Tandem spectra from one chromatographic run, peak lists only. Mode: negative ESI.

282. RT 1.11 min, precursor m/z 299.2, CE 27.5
high [above 33% of base peak]: 166.9 | low [below 8%]: 168.0

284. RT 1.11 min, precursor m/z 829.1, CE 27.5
high [above 33% of base peak]: 503.0, 665.0, 666.1 | mid [8-33%]: 340.9, 504.1, 586.9, 605.0, 749.1, 766.9 | low [below 8%]: 442.8, 587.9, 707.2, 750.1, 768.0

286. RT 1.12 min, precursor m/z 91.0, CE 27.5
high [above 33% of base peak]: 90.9 | mid [8-33%]: 71.0 | low [below 8%]: 59.0, 89.0

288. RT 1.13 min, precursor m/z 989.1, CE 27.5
high [above 33% of base peak]: 665.0, 827.1 | mid [8-33%]: 323.1, 502.8, 707.4, 748.9, 767.0, 869.3, 911.2 | low [below 8%]: 485.2, 545.4, 586.9, 604.7, 929.2

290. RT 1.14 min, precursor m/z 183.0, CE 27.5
high [above 33% of base peak]: 165.0

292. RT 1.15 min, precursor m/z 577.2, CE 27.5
high [above 33% of base peak]: 383.1 | mid [8-33%]: 179.0, 221.0, 340.9, 384.2, 397.1, 415.2, 442.8 | low [below 8%]: 280.7, 300.1, 323.2, 398.2, 425.1

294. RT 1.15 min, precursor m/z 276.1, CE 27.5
high [above 33% of base peak]: 100.9, 160.9, 185.9 | mid [8-33%]: 114.0, 216.0 | low [below 8%]: 156.0, 258.1

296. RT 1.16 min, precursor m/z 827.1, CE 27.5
high [above 33% of base peak]: 502.9, 665.1, 749.1, 809.1 | mid [8-33%]: 340.9, 383.2, 442.9, 485.2, 545.3, 587.0, 605.0, 707.2, 767.0 | low [below 8%]: 647.2

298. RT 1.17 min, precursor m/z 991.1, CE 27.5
high [above 33% of base peak]: 485.1, 486.1, 666.0, 827.2, 828.1 | mid [8-33%]: 605.1, 606.0, 665.0, 708.3, 749.1, 750.0, 768.0, 870.3, 911.4, 912.2, 930.0 | low [below 8%]: 383.1, 384.1, 766.9

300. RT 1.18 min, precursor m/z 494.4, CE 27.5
high [above 33% of base peak]: 161.0, 434.2, 455.1, 464.0, 485.2 | mid [8-33%]: 228.1, 449.3 | low [below 8%]: 276.1, 340.9, 364.1, 383.2, 398.3, 412.9, 476.3

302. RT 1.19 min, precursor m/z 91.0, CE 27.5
high [above 33% of base peak]: 90.9 | mid [8-33%]: 71.0 | low [below 8%]: 58.9, 89.0

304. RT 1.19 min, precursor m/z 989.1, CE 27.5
high [above 33% of base peak]: 485.2, 665.0, 827.0 | mid [8-33%]: 503.1, 604.9, 749.1, 766.9, 869.2, 911.1, 929.2 | low [below 8%]: 340.8, 383.2, 442.8, 545.2, 574.8, 586.9, 647.3, 707.3

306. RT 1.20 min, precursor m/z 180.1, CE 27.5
high [above 33% of base peak]: 163.0 | mid [8-33%]: 93.0, 119.0, 136.0, 180.0 | low [below 8%]: 164.0

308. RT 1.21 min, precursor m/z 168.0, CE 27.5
high [above 33% of base peak]: 124.0, 148.0 | low [below 8%]: 105.0, 139.1, 149.0, 168.0

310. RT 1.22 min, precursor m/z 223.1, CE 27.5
high [above 33% of base peak]: 205.9 | mid [8-33%]: 205.0

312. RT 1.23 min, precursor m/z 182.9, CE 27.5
high [above 33% of base peak]: 164.9

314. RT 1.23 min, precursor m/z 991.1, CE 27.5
high [above 33% of base peak]: 665.0, 666.0, 828.1, 912.1 | mid [8-33%]: 485.3, 486.3, 503.1, 504.1, 605.1, 606.0, 749.1, 750.1, 768.0, 827.1, 870.1, 930.0 | low [below 8%]: 383.1, 707.3, 708.3, 767.1, 911.2, 929.4

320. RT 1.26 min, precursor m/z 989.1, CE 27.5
high [above 33% of base peak]: 485.1, 665.1, 827.0 | mid [8-33%]: 383.2, 605.0, 707.2, 749.2, 767.0, 869.1, 911.2, 929.0 | low [below 8%]: 503.1, 545.3

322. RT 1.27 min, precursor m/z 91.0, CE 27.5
high [above 33% of base peak]: 90.9 | mid [8-33%]: 71.0 | low [below 8%]: 58.9, 89.0

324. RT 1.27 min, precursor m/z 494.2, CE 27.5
high [above 33% of base peak]: 161.0, 434.2, 455.3, 464.0 | mid [8-33%]: 142.8, 419.2, 476.1, 485.4 | low [below 8%]: 159.1, 220.8, 257.4, 277.3, 305.1, 321.1, 364.1, 388.4, 396.1, 404.9, 412.8, 413.6, 431.4, 494.2

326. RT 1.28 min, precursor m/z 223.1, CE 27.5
high [above 33% of base peak]: 205.1, 205.9

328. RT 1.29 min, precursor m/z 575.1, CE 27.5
high [above 33% of base peak]: 515.2, 536.2, 545.1 | mid [8-33%]: 237.9, 343.8, 475.9, 494.3, 557.2 | low [below 8%]: 236.2, 335.1, 359.2, 413.2, 416.9, 463.9, 467.0, 530.0

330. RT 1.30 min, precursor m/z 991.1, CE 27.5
high [above 33% of base peak]: 665.1, 666.1, 827.3, 828.1, 912.1 | mid [8-33%]: 502.9, 504.1, 545.3, 546.3, 605.0, 606.0, 707.2, 708.3, 749.2, 750.0, 767.0, 768.0, 870.4, 911.0, 930.1, 972.2 | low [below 8%]: 971.3

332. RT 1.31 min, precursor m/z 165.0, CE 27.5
high [above 33% of base peak]: 137.0, 164.9 | mid [8-33%]: 136.4 | low [below 8%]: 121.0, 138.0, 149.1

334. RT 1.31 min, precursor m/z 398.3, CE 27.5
high [above 33% of base peak]: 218.0 | mid [8-33%]: 219.1 | low [below 8%]: 175.0

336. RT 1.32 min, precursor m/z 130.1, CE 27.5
high [above 33% of base peak]: 130.0

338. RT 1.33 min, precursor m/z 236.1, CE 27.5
high [above 33% of base peak]: 192.0

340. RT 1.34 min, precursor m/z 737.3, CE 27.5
high [above 33% of base peak]: 656.1, 677.2, 698.1, 707.1 | mid [8-33%]: 575.3, 596.4, 617.2, 626.0 | low [below 8%]: 536.2, 657.0, 664.9

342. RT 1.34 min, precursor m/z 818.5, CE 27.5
high [above 33% of base peak]: 737.2, 758.2, 779.2, 788.1 | mid [8-33%]: 656.2, 677.3, 698.2, 707.2 | low [below 8%]: 485.2, 626.2, 788.8

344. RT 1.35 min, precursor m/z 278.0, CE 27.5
high [above 33% of base peak]: 188.0, 230.2 | mid [8-33%]: 116.1, 160.9, 218.1, 260.1 | low [below 8%]: 101.0, 158.1, 200.2

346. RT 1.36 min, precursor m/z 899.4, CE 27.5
high [above 33% of base peak]: 737.1, 818.3, 839.3, 860.2, 869.2 | mid [8-33%]: 698.3, 758.2, 779.3, 788.2 | low [below 8%]: 485.1, 647.2, 707.2, 737.8, 819.5, 827.1, 860.9, 869.8

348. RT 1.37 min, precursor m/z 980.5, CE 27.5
high [above 33% of base peak]: 818.1, 860.3, 899.3, 920.4, 941.4 | mid [8-33%]: 779.2, 839.4, 869.1, 950.3 | low [below 8%]: 485.3, 647.3, 664.7, 677.4, 728.2, 788.4, 809.3, 827.1

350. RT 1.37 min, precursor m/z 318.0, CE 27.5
high [above 33% of base peak]: 274.0

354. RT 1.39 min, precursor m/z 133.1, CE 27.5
high [above 33% of base peak]: 133.1

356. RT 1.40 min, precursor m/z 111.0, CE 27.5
high [above 33% of base peak]: 111.1

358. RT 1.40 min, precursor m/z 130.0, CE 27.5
high [above 33% of base peak]: 130.1

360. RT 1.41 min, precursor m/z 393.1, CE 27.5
high [above 33% of base peak]: 313.1 | mid [8-33%]: 184.0, 314.1

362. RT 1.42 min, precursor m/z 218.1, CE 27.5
high [above 33% of base peak]: 88.0 | low [below 8%]: 146.1

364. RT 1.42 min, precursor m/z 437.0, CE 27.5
high [above 33% of base peak]: 218.0

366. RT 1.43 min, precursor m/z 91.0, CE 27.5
high [above 33% of base peak]: 90.9 | low [below 8%]: 58.9, 70.9, 88.9

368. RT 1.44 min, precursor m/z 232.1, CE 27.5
high [above 33% of base peak]: 152.0 | low [below 8%]: 79.9, 81.0, 150.9, 153.1

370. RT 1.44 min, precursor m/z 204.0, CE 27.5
high [above 33% of base peak]: 159.9 | low [below 8%]: 161.1

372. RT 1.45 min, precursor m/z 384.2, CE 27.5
high [above 33% of base peak]: 134.9, 248.0 | mid [8-33%]: 176.0, 188.1 | low [below 8%]: 129.0, 136.1, 249.1, 254.0

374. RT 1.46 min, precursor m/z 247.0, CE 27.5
high [above 33% of base peak]: 117.9, 127.9

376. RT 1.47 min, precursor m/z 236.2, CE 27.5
high [above 33% of base peak]: 161.0, 192.0 | mid [8-33%]: 162.0 | low [below 8%]: 193.1

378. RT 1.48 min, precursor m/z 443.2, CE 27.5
high [above 33% of base peak]: 326.1, 381.2, 399.2, 401.2 | mid [8-33%]: 327.2, 339.2, 355.2, 357.2, 382.3, 400.4, 402.1, 425.2 | low [below 8%]: 282.2, 314.1, 340.2, 358.2, 383.2, 426.1

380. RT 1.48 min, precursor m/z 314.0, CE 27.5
high [above 33% of base peak]: 152.0

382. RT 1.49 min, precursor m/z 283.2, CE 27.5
high [above 33% of base peak]: 96.9, 203.0 | mid [8-33%]: 174.0 | low [below 8%]: 204.2, 265.1

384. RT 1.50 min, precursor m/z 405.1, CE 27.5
high [above 33% of base peak]: 179.2, 183.1, 224.3, 225.2, 341.6, 360.1, 361.3, 386.1, 387.1 | mid [8-33%]: 170.9, 211.0, 242.2, 274.2, 276.3, 290.0, 296.3, 302.0, 305.3, 306.4, 330.3, 333.1, 354.0

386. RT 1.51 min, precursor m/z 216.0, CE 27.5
high [above 33% of base peak]: 136.0 | mid [8-33%]: 79.9, 80.9, 137.0, 216.0 | low [below 8%]: 196.9

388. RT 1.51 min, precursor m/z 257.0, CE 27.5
high [above 33% of base peak]: 167.0 | low [below 8%]: 152.0, 168.1, 209.0

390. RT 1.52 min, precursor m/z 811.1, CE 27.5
high [above 33% of base peak]: 405.1

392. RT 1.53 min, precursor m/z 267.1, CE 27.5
high [above 33% of base peak]: 134.9 | low [below 8%]: 136.1

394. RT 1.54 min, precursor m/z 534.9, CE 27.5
high [above 33% of base peak]: 267.1

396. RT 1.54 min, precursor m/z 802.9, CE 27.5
high [above 33% of base peak]: 267.1, 534.9

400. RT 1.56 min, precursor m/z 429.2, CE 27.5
high [above 33% of base peak]: 134.9 | low [below 8%]: 136.0

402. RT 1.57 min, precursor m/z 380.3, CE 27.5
high [above 33% of base peak]: 308.1 | mid [8-33%]: 309.2, 362.2 | low [below 8%]: 146.0, 263.1, 290.1, 363.1

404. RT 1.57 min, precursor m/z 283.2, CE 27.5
high [above 33% of base peak]: 149.9 | mid [8-33%]: 151.0

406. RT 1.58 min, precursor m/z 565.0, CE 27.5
high [above 33% of base peak]: 282.0

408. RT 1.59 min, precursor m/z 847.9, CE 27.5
high [above 33% of base peak]: 282.1, 564.9

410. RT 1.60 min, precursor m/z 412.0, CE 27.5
high [above 33% of base peak]: 283.0 | mid [8-33%]: 135.0 | low [below 8%]: 128.0

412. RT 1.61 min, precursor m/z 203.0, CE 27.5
high [above 33% of base peak]: 123.0, 173.0 | mid [8-33%]: 160.0 | low [below 8%]: 96.9, 124.1, 173.9, 203.0

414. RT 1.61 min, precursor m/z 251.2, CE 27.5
high [above 33% of base peak]: 134.9 | low [below 8%]: 121.1, 136.0, 161.0, 233.0

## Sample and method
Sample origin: Rattus norvegicus
Instrument: Thermo Q Exactive Orbitrap
Study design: Study of cerebral metabolite pools in rat brain after acute cocaine injection and after withdrawal following repeated cocaine, compared with controls.
This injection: method: negative mode, reversed phase C18-PFP; material: brain tissue; chromatography: Reversed phase; ACE Excel 2 C18-PFP (100 x 2.1mm, 2um)
Title: Cocaine administration and withdrawal
Accession: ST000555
